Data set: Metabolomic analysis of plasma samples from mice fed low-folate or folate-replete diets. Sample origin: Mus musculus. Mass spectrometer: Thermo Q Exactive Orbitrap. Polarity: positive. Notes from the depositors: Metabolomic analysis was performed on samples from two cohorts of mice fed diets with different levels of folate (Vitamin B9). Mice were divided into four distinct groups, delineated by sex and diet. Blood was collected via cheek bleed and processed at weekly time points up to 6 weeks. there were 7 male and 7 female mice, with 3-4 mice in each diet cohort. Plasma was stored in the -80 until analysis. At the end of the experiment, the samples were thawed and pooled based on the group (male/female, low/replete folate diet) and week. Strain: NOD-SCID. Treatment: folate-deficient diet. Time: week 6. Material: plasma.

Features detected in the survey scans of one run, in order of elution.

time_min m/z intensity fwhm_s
3.68 212.082 1.5e5 14
3.68 120.044 1.3e5 19
3.68 183.102 9.6e4 53
3.68 733.556 9.5e4 76
3.68 744.554 8.9e4 17
3.70 151.061 3.9e5 8
3.70 135.096 3.0e5 22
3.70 87.511 1.1e5 7
3.70 240.102 9.3e4 23
3.70 85.028 9.3e4 12
3.70 212.128 9.0e4 16
3.72 212.085 3.4e5 43
3.72 417.114 1.1e5 37
3.72 86.951 9.5e4 7
3.74 118.123 5.7e5 19
3.74 182.085 1.4e5 13
3.76 143.154 9.5e4 16
3.78 85.076 4.5e5 6
3.78 416.110 4.4e5 38
3.78 151.062 3.8e5 14
3.78 312.130 1.8e5 19
3.78 241.093 1.6e5 16
3.78 84.508 1.5e5 18
3.78 283.103 9.7e4 16
3.80 414.141 8.4e5 42
3.80 273.070 1.5e5 23
3.80 180.088 1.2e5 21
3.80 165.077 1.0e5 21
3.80 179.093 9.8e4 38
3.82 150.113 7.2e5 22
3.82 168.069 6.3e5 36
3.82 73.076 2.1e5 95
3.82 428.120 1.3e5 36
3.82 705.581 1.2e5 49
3.84 229.155 4.3e5 41
3.84 124.039 3.4e5 21
3.84 212.106 2.8e5 16
3.84 132.102 1.1e5 31
3.86 135.096 2.9e5 26
3.86 84.396 1.5e5 11
3.88 272.078 3.4e5 20
3.88 418.107 1.5e5 60
3.88 401.247 1.2e5 89
3.88 297.160 9.5e4 67
3.90 415.144 1.2e5 39
3.92 85.076 6.6e5 9
3.92 209.102 1.8e5 20
3.92 898.783 1.6e5 75
3.92 109.076 1.1e5 57
3.92 84.056 1.1e5 17
3.92 197.092 9.6e4 33
3.94 84.508 1.5e5 11
3.94 137.096 1.1e5 33
3.94 87.511 1.0e5 22
3.96 231.134 5.2e5 32
3.96 120.066 1.9e5 15
3.96 135.144 1.4e5 24
3.96 848.767 1.4e5 76
3.96 135.062 1.3e5 27
3.96 212.112 9.9e4 5
3.98 193.134 3.2e5 185
3.98 253.093 2.5e5 16
3.98 188.165 1.5e5 32
4.00 169.061 7.5e5 27
4.00 313.176 3.7e5 138
4.00 188.071 3.0e5 16
4.00 137.082 2.6e5 5
4.00 160.076 2.5e5 15
4.00 248.059 2.0e5 24
4.00 136.087 1.5e5 24
4.00 212.179 1.4e5 24
4.00 180.102 1.3e5 36
4.00 148.087 1.1e5 39
4.01 137.046 8.0e5 20
4.01 254.102 3.7e5 20
4.01 874.784 3.4e5 81
4.01 84.396 1.5e5 7
4.01 139.076 1.2e5 39
4.03 876.799 3.0e5 83
4.03 208.097 2.0e5 18
4.03 175.087 1.7e5 14
4.03 319.139 1.2e5 32
4.03 336.181 1.1e5 19
4.03 731.605 1.0e5 30
4.03 849.771 9.6e4 37
4.03 132.045 9.1e4 7
4.05 383.217 8.0e5 189
4.05 257.981 7.2e5 16
4.05 133.052 1.5e5 13
4.05 469.068 1.4e5 16
4.05 903.818 1.1e5 52
4.05 126.091 1.0e5 88
4.05 156.042 9.3e4 15
4.07 136.076 1.1e6 9
4.07 261.144 3.8e5 31
4.07 273.955 2.2e5 12
4.07 900.799 1.9e5 44
4.07 151.087 1.8e5 22
4.07 84.396 1.5e5 22
4.07 690.617 1.3e5 76
4.07 313.983 1.3e5 14
4.07 366.210 1.2e5 73
4.07 247.087 1.2e5 6
4.07 147.044 1.1e5 20
4.07 492.972 1.0e5 7
4.07 175.098 9.6e4 19
4.09 239.139 1.2e6 131
4.09 178.086 4.9e5 21
4.09 265.097 2.4e5 11
4.09 262.201 2.2e5 18
4.09 877.803 1.8e5 90
4.09 165.055 1.7e5 18
4.09 430.380 1.5e5 24
4.09 84.508 1.4e5 16
4.09 318.938 1.4e5 25
4.09 873.772 1.2e5 62
4.09 836.077 1.2e5 14
4.09 899.787 1.0e5 69
4.09 119.049 1.0e5 13
4.09 283.165 8.9e4 30
4.11 182.081 5.8e5 21
4.11 212.087 3.8e5 29
4.11 227.103 2.3e5 31
4.13 224.092 1.3e6 20
4.13 902.814 1.8e5 62
4.13 212.081 1.3e5 12
4.13 189.123 1.1e5 51
4.13 137.079 1.1e5 20
4.13 123.044 1.0e5 19
4.15 197.129 8.3e5 24
4.15 875.787 2.0e5 61
4.15 250.988 1.3e5 87
4.15 212.128 1.1e5 30
4.15 846.751 1.0e5 39
4.15 86.951 9.6e4 24
4.17 172.097 4.5e5 31
4.17 276.196 4.4e5 183
4.17 87.510 1.0e5 17
4.19 257.113 4.1e5 19
4.19 255.134 2.5e5 31
4.19 246.073 1.6e5 15
4.19 261.121 1.2e5 21
4.19 180.088 1.1e5 18
4.19 212.113 9.5e4 14
4.21 168.138 2.5e5 206
4.21 341.120 2.2e5 61
4.21 190.108 1.9e5 49
4.21 243.134 1.9e5 47
4.21 391.960 1.3e5 43
4.21 896.768 1.2e5 73
4.21 218.082 1.1e5 25
4.21 135.109 1.0e5 7
4.21 225.123 9.2e4 37
4.23 135.096 3.2e5 37
4.23 258.109 2.3e5 19
4.23 336.165 2.1e5 39
4.23 290.135 1.9e5 16
4.23 115.075 1.6e5 47
4.23 251.077 1.1e5 19
4.23 100.112 1.0e5 38
4.25 112.051 5.3e5 20
4.25 850.782 1.0e5 39
4.27 84.508 1.3e5 12
4.27 212.011 1.1e5 11
4.27 621.564 9.8e4 11
4.29 434.334 1.3e5 106
4.31 88.039 1.4e5 12
4.31 172.043 1.0e5 31
4.33 400.244 3.8e5 192
4.33 129.066 1.4e5 23
4.33 146.118 1.1e5 24
4.33 244.119 9.3e4 52
4.35 172.133 9.3e5 186
4.35 176.038 2.9e5 10
4.35 154.050 1.3e5 19
4.35 242.113 1.2e5 18
4.35 836.077 1.1e5 7
4.35 97.065 1.0e5 14
4.37 176.083 6.2e5 10
4.37 188.092 1.9e5 31
4.37 212.081 1.3e5 15
4.37 176.105 1.2e5 5
4.37 148.097 9.4e4 12
4.39 135.107 3.3e5 28
4.39 176.080 2.4e5 30
4.39 149.092 9.0e4 12
4.41 126.066 9.2e5 21
4.41 136.062 5.3e5 17
4.41 195.113 1.3e5 46
4.41 206.140 9.3e4 21
4.43 110.071 2.6e5 32
4.43 151.097 2.5e5 5
4.43 128.082 2.2e5 20
4.43 167.118 1.5e5 39
4.43 393.290 9.8e4 18
4.45 109.101 2.7e5 194
4.45 164.092 2.7e5 14
4.45 271.092 2.5e5 19
4.45 192.102 1.3e5 23
4.47 176.038 3.1e5 13
